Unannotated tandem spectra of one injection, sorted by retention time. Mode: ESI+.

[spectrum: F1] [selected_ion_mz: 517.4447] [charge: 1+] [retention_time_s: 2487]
m/z (Th);RelativeIntensity %
251.2319;2
363.3198;18
405.3498;100
445.4346;5
499.4242;4
502.4453;14

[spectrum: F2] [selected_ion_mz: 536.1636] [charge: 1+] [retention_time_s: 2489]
m/z (Th);RelativeIntensity %
104.1068;8
147.0652;4
149.0444;52
167.0549;13
184.0727;4
221.0837;11
223.0628;11
225.0423;3
239.0940;6
281.0502;65
299.0608;100
326.9645;6
341.0163;9
344.9753;20
355.0697;2
359.0273;17
415.0351;44
503.1065;3

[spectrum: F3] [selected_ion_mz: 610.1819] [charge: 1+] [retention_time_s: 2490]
m/z (Th);RelativeIntensity %
149.0445;17
167.0549;5
221.0838;27
225.0423;2
239.0943;16
266.9983;4
281.0504;14
285.0088;25
299.0608;21
344.9757;4
355.0691;100
400.9836;13
415.0356;10
418.9941;7
489.0552;2

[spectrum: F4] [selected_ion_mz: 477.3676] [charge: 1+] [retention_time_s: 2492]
m/z (Th);RelativeIntensity %
109.0772;3
137.0089;3
225.1947;2
291.3261;4
317.3892;2
333.3806;2
335.3999;2
349.3862;2
361.3593;2
363.4111;3
377.3327;3
393.2871;2
395.4183;2
401.4955;4
403.4441;3
415.3975;2
417.4664;10
418.3189;4
419.4269;15
420.3761;5
421.3275;10
433.5056;3
441.4997;8
442.2960;2
445.5197;3
447.4615;3
448.4420;3
449.4835;5
458.4313;8
459.5057;100
460.4040;31
469.0450;2

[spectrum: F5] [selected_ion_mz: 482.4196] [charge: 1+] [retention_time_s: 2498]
m/z (Th);RelativeIntensity %
136.0969;4
137.0934;6
138.0547;4
139.0941;5
154.1716;7
196.1244;2
214.0858;15
255.1339;3
268.2726;11
350.3528;6
356.2695;3
364.3970;2
365.3747;9
366.2257;2
404.3865;17
408.4940;17
422.4622;4
424.4638;5
464.4808;33
465.4307;100
466.0507;4

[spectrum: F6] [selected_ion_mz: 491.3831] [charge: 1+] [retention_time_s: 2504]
m/z (Th);RelativeIntensity %
123.0716;3
279.2506;3
330.3244;2
347.3046;2
349.3816;3
401.3742;2
403.2873;2
405.4300;4
417.4942;11
429.4049;3
431.3823;19
433.4608;18
435.3320;5
443.5135;2
445.4684;4
447.4425;4
455.4451;9
457.3697;3
463.5440;6
472.5307;3
473.5117;100
474.5182;12
482.7555;4

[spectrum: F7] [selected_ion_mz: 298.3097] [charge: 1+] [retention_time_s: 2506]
m/z (Th);RelativeIntensity %
137.0799;4
138.1181;5
155.1009;4
170.1017;3
172.1760;3
199.1691;7
206.2183;4
214.0594;7
238.2473;17
238.8662;7
241.1942;7
252.1873;9
252.9718;3
263.3073;5
280.2710;100
281.2809;25

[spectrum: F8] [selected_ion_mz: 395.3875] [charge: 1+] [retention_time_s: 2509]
m/z (Th);RelativeIntensity %
111.0467;7
129.0266;9
268.2745;50
269.1489;2
284.3317;10
298.3585;5
322.3799;4
336.3689;3
337.4029;3
338.3740;19
340.3298;3
354.3736;4
364.3444;5
368.3975;8
378.3706;100
379.3635;23

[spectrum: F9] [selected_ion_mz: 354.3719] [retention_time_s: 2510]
m/z (Th);RelativeIntensity %
103.0473;3
125.0998;3
266.9475;3
277.3159;7
282.3391;3
295.2933;37
296.3388;100
297.2748;3
309.2884;7
310.3221;4
312.2955;4
322.3528;15
326.3134;2
336.3854;16
337.2543;7

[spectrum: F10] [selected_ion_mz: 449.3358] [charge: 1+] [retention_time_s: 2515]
m/z (Th);RelativeIntensity %
97.1259;3
109.0741;6
123.0429;11
137.0936;3
139.1360;3
151.1051;6
161.1198;2
165.1571;5
193.0715;4
205.1895;3
221.2023;2
225.2090;3
265.2192;2
291.2916;4
305.2742;4
309.3159;3
323.3667;4
333.3533;2
335.3344;4
361.2998;4
363.7474;2
365.3500;3
373.3767;2
375.4461;3
389.3337;6
390.8219;3
392.7341;4
393.4056;12
403.4653;4
407.4569;3
413.4090;10
414.3528;2
417.4598;5
431.4091;100
432.3784;10
433.2141;5

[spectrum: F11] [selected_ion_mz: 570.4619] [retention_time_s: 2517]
m/z (Th);RelativeIntensity %
123.1165;46
124.1198;23
125.1230;2
241.1421;2
311.2937;5
312.2968;7
313.3000;3
328.3201;4
329.3234;6
330.3255;3
368.3513;43
369.3544;100
370.3577;62
395.3694;4
396.3725;3
570.4614;99

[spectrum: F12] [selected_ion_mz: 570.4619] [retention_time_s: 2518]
m/z (Th);RelativeIntensity %
311.3425;2
312.3583;4
328.3802;3
329.3736;4
368.4156;45
369.4307;100
370.4290;35
395.4555;3
451.5210;3
553.4712;3

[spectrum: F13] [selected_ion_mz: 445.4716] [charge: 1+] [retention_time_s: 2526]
m/z (Th);RelativeIntensity %
132.1077;100
139.1756;3
141.0807;2
305.3221;2
307.2574;7
341.0702;3
389.3573;3
427.3997;18
428.3085;5
429.1688;41

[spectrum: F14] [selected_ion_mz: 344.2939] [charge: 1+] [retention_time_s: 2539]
m/z (Th);RelativeIntensity %
192.1579;2
197.1672;2
212.1282;2
213.2402;5
249.3102;2
254.3100;77
255.1828;3
258.2374;7
266.2653;2
267.2313;4
268.2061;3
270.2422;7
284.3013;3
285.3039;3
286.1920;8
297.3682;3
299.3042;6
309.3425;6
314.0755;2
316.3848;2
326.3879;20
327.2328;100

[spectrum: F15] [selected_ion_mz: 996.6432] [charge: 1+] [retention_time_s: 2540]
m/z (Th);RelativeIntensity %
227.2811;7
311.3778;26
390.3024;7
478.4702;7
540.5107;8
616.4123;8
617.6114;7
696.6094;14
710.1735;9
732.4283;8
734.5284;16
756.1090;7
757.9199;17
768.6887;9
797.0197;7
809.2704;9
817.8596;14
846.7812;21
853.5504;8
869.5314;7
875.4513;9
877.6886;13
885.4871;18
911.5828;15
922.7386;7
926.2328;12
933.7781;8
936.8265;33
951.0116;10
952.6473;11
958.5366;10
961.7981;7
966.8726;10
978.8043;100
979.8936;24
996.6293;69

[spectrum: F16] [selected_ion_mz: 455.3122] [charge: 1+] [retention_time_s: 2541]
m/z (Th);RelativeIntensity %
155.1343;7
175.0979;12
217.0473;15
245.1436;12
267.2569;13
269.3006;8
283.1391;7
287.2324;6
315.0952;23
323.2913;9
324.3049;7
325.2137;6
327.2965;8
329.2856;27
341.3620;9
348.7767;6
367.2401;11
371.1914;14
373.2452;8
381.3417;6
394.3837;6
395.4197;21
396.3450;6
397.4219;14
399.2247;47
409.4304;13
411.2202;6
412.3202;6
413.4404;19
419.3984;8
420.3123;6
423.3655;11
436.4729;20
437.3700;100
438.3773;33
446.3937;8

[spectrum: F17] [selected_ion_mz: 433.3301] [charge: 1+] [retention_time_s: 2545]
m/z (Th);RelativeIntensity %
85.0771;33
99.1014;14
127.0682;58
141.0495;60
149.0097;13
177.0461;2
195.0722;11
275.0653;98
289.0928;100
293.1710;23
307.2071;26
314.3477;3
318.9840;2
320.9519;18
322.9240;11
335.3047;3
349.3643;3
375.4471;2
387.4518;2
415.4267;17
416.3066;7

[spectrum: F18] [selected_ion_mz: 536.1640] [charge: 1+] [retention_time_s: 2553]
m/z (Th);RelativeIntensity %
104.1068;4
147.0650;4
149.0444;53
167.0549;13
221.0836;11
223.0628;11
225.0421;3
239.0941;6
281.0503;68
299.0608;100
326.9648;6
341.0169;9
344.9754;21
355.0692;3
359.0274;15
415.0353;44
503.1056;3

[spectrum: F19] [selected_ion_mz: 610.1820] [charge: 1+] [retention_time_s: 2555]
m/z (Th);RelativeIntensity %
133.0856;2
149.0445;17
167.0549;4
221.0837;26
225.0420;2
227.2000;22
228.2031;3
239.0941;15
255.2310;13
256.2346;3
266.9980;5
281.0503;14
283.2625;21
284.2661;5
285.0087;28
299.0608;22
344.9754;4
355.0690;100
400.9836;10
415.0352;11
418.9941;7
489.0541;2

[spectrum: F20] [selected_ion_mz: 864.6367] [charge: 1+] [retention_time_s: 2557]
m/z (Th);RelativeIntensity %
227.1725;72
255.1951;100
463.2175;18
487.3851;3
509.2447;38
515.4816;4
527.3489;2
805.7228;2
846.7797;5
847.7039;28

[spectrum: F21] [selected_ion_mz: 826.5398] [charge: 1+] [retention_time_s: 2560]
m/z (Th);RelativeIntensity %
183.9715;93
207.9624;6
223.8833;8
425.3590;7
441.3051;8
559.5358;5
560.4998;6
605.7339;6
620.5149;5
627.7509;6
641.6573;43
643.6388;6
654.2979;5
679.5779;7
685.5739;7
695.3320;6
702.6172;8
710.8660;8
718.7150;8
725.7330;16
726.7363;7
728.7041;15
732.5703;6
739.5380;40
741.6660;19
750.4731;10
760.3260;7
764.6279;7
766.5800;6
767.6614;46
768.6764;28
770.5549;7
790.7058;7
794.5171;6
808.6091;100
809.6177;8

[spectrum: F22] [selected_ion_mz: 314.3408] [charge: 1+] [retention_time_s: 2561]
m/z (Th);RelativeIntensity %
296.3932;100
297.2917;5

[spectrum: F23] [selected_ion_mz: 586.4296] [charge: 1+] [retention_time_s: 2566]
m/z (Th);RelativeIntensity %
201.1440;5
209.0875;5
221.2131;5
304.2231;5
329.3094;5
340.2441;6
351.3266;5
354.3938;5
415.3095;7
421.1927;5
446.4124;6
455.4353;4
472.7055;12
473.4706;6
474.4784;16
501.4663;9
511.2483;6
512.4603;7
513.5002;4
523.3610;5
526.5350;29
527.3495;9
528.5977;7
529.4909;8
530.4323;15
531.5566;6
542.4986;10
550.5538;16
551.4482;11
554.6329;4
555.5699;8
557.6185;5
568.6485;100
569.4857;88
570.4562;5
578.1724;7

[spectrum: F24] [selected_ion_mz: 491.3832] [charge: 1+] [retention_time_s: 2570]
m/z (Th);RelativeIntensity %
123.1501;4
165.1974;3
191.2103;2
235.2809;2
264.3090;2
271.2835;3
291.2696;2
319.3033;2
323.2781;3
365.4320;3
375.4547;3
379.8108;4
389.4453;2
391.3242;4
401.4068;2
403.2624;10
404.1584;3
413.2797;3
415.4856;4
417.4646;11
429.3820;2
430.4193;2
431.4501;20
432.7152;3
433.4608;13
435.4541;5
450.3531;3
455.4317;13
456.5184;2
459.4532;8
461.5364;4
463.5129;4
472.8010;9
473.5123;100
474.5275;9
482.7579;8

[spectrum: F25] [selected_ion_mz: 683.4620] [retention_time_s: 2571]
m/z (Th);RelativeIntensity %
314.3495;24
341.0727;14
355.0462;22
370.4195;63
371.3464;10
429.1043;100
449.4312;7
469.3578;5
502.6764;7
503.6132;7
511.3688;7
551.5630;7
552.7079;57
553.6735;8
558.5999;13
559.6603;5
563.5697;7
571.4004;7
585.4908;14
589.6272;6
595.6351;6
607.7003;6
609.5126;6
621.4861;10
623.4973;23
624.6164;27
625.5709;22
627.5455;10
638.9811;7
647.6246;14
649.6241;9
651.6003;7
653.4937;7
664.7099;19
665.5167;40
666.5433;26

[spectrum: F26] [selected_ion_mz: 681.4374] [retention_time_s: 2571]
m/z (Th);RelativeIntensity %
109.9892;3
133.0850;4
137.0926;4
153.1222;3
181.0761;3
184.0728;100
185.0761;8
212.2199;3
227.1996;9
237.8541;3
283.2635;14
303.0885;3
323.2566;9
324.2611;3
363.1710;8
429.4163;4
440.7939;2
441.3835;3
470.7267;3
555.5807;4
556.4688;35
557.1087;3
557.4728;35
589.2196;3
640.1834;3

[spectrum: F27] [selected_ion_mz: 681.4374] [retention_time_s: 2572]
m/z (Th);RelativeIntensity %
184.1062;33
281.2894;8
283.3286;16
313.2724;9
323.2887;7
363.2637;7
398.3570;12
419.3553;15
423.3672;7
425.3312;7
439.4190;7
443.2266;6
495.1594;8
541.3205;8
549.4661;8
551.4099;9
556.5351;76
557.5357;64
563.4142;7
569.6583;11
583.7085;10
587.6295;8
593.5176;19
596.5479;8
605.5120;13
607.3698;25
619.8167;7
621.5967;34
623.4843;40
625.4108;26
628.4560;6
634.6208;10
646.5894;12
649.7156;14
663.4396;100
664.6595;37

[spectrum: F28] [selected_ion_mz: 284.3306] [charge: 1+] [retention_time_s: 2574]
m/z (Th);RelativeIntensity %
114.0719;2
127.1614;2
144.1194;3
167.1130;2
170.1286;5
172.2050;2
183.2308;3
185.2065;3
186.1455;5
187.0963;3
192.1705;3
197.2505;2
199.0695;4
200.1932;5
207.1522;2
223.0911;3
224.2258;59
226.2883;5
228.1366;5
241.2016;2
248.2053;19
250.3149;3
252.2816;11
256.1368;3
266.2692;100
267.2977;27

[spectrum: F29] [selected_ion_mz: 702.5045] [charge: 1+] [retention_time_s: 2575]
m/z (Th);RelativeIntensity %
184.0094;100
184.8238;3
351.1777;4
503.4351;5
540.6056;11
642.5150;3
643.4637;3
644.5917;3
684.6856;7
685.6897;9

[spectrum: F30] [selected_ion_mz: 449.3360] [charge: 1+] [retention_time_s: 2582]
m/z (Th);RelativeIntensity %
109.0652;3
123.0828;8
137.0823;2
141.0879;2
151.1032;3
165.1016;3
179.1930;2
207.2295;2
209.1057;2
289.2892;2
291.2577;3
309.2227;4
323.3682;2
337.3831;2
375.4102;3
389.3663;3
391.4301;8
393.3824;6
403.2966;3
413.4615;5
417.4809;2
419.4678;2
431.4061;100
432.2937;5
433.1597;3

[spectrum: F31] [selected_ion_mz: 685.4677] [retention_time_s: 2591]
m/z (Th);RelativeIntensity %
146.9790;4
147.0645;4
149.0444;54
150.0427;6
167.0548;11
184.0730;20
221.0835;43
222.0839;15
223.0626;8
225.0424;42
226.0425;15
239.0943;25
240.0946;12
266.9994;5
281.0499;12
282.0501;6
285.0080;28
286.0097;16
299.0608;22
300.0622;15
324.9849;6
341.0167;51
342.0173;49
355.0688;41
356.0692;47
359.0273;100
360.0277;99
370.4100;4
400.9832;10
401.9838;12
418.9919;4
419.9976;4
429.0872;11
430.0865;22
476.0019;6
502.4610;4

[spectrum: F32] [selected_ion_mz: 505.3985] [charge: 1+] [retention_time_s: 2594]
m/z (Th);RelativeIntensity %
165.0852;2
237.0742;4
251.2525;3
281.0872;3
283.1052;3
293.2025;2
319.2351;3
377.4553;3
389.3472;2
391.3694;2
392.3782;3
393.2755;2
403.4019;2
405.4265;3
407.3213;10
417.1223;3
431.4227;4
445.4109;14
446.5051;2
447.4417;8
449.3928;6
459.5432;3
461.3855;3
463.3333;4
469.4774;10
473.3313;6
487.4120;100
488.3902;11
496.8932;10

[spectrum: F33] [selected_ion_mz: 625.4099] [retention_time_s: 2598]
m/z (Th);RelativeIntensity %
201.0606;4
215.1805;2
231.0775;2
251.0968;10
341.2069;8
387.3128;5
411.3738;8
503.4541;8
513.3254;3
515.4072;30
517.4496;37
523.5898;2
533.4211;39
568.4752;8
569.3965;27
607.4812;100
608.4260;4

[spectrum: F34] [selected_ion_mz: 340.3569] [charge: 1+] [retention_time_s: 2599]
m/z (Th);RelativeIntensity %
74.0970;12
102.1296;7
136.1399;6
138.0509;6
143.1732;7
209.1812;7
211.2568;5
242.2969;8
248.2867;16
251.2823;7
265.2140;7
266.2849;20
267.2775;7
280.2797;19
282.1711;5
283.2354;100
284.2468;9
294.2810;8
296.2557;6
298.3368;15
304.2851;20
305.3142;11
322.2508;95
323.3516;32
325.1115;8

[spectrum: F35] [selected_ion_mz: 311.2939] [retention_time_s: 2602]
m/z (Th);RelativeIntensity %
81.1059;1
109.1381;2
111.1409;2
123.0680;4
125.1441;1
127.1690;2
135.0763;2
137.1047;3
149.1705;5
151.1032;6
163.1177;3
165.1889;4
169.0322;2
179.1596;2
181.1094;4
189.1304;2
191.2139;4
197.0817;2
205.1717;3
212.2540;1
223.1367;2
227.2527;2
233.2876;1
237.1994;3
249.2564;3
251.2325;4
253.1501;4
265.2951;7
267.2560;3
269.1505;2
275.2438;12
276.1833;2
283.2089;1
293.2516;33
294.2807;7
311.2982;100

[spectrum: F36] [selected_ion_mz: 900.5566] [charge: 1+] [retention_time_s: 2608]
m/z (Th);RelativeIntensity %
281.2708;47
309.3130;87
425.4323;15
527.4338;13
538.4526;18
574.7374;13
638.6610;16
697.3405;36
714.4440;21
715.8490;100
737.7946;15
738.7709;18
746.5369;18
750.6942;13
770.7070;13
774.1268;13
784.8026;17
786.5524;14
799.9150;36
813.6508;51
815.0929;23
815.8464;28
816.6954;13
820.8015;12
823.5790;16
827.4081;30
840.0287;14
842.4893;14
857.5562;16
864.6086;15
865.6307;19
868.8721;25
870.5195;20
882.6097;98
883.6814;57
891.6149;12

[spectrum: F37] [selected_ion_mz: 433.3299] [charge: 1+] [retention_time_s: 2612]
m/z (Th);RelativeIntensity %
85.0669;32
127.0768;51
139.1184;2
141.0762;57
148.9525;24
179.0888;3
209.0071;3
275.0727;100
287.1936;3
289.0422;96
293.1599;17
307.1871;16
315.3311;11
316.3043;6
319.0693;2
320.9349;19
322.9426;14
359.4120;2
373.3003;2
375.4192;5
397.4786;3
415.4131;33
416.2871;7

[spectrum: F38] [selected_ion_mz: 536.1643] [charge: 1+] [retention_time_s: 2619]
m/z (Th);RelativeIntensity %
147.0652;4
149.0445;52
167.0550;13
221.0838;11
223.0628;11
225.0421;3
239.0943;6
281.0503;63
299.0609;100
326.9644;5
341.0169;10
344.9754;19
355.0682;2
359.0274;13
415.0352;45
503.1065;3

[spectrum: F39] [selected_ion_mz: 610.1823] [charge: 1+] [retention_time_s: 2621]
m/z (Th);RelativeIntensity %
149.0444;16
167.0548;4
221.0836;26
225.0421;2
239.0941;15
266.9978;4
281.0501;13
285.0087;27
299.0607;21
344.9756;5
355.0688;100
400.9834;11
415.0353;10
418.9942;7
489.0537;2

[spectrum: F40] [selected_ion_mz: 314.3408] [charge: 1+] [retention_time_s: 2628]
m/z (Th);RelativeIntensity %
296.3394;100
297.1331;4

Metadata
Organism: Homo sapiens
Instrument: LTQ Orbitrap Velos
This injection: treatment: mock infection (control); material: primary lung fibroblasts; method: lipidomics LC-MS/MS, HSST3 column, positive mode; time: 24 h
Dataset: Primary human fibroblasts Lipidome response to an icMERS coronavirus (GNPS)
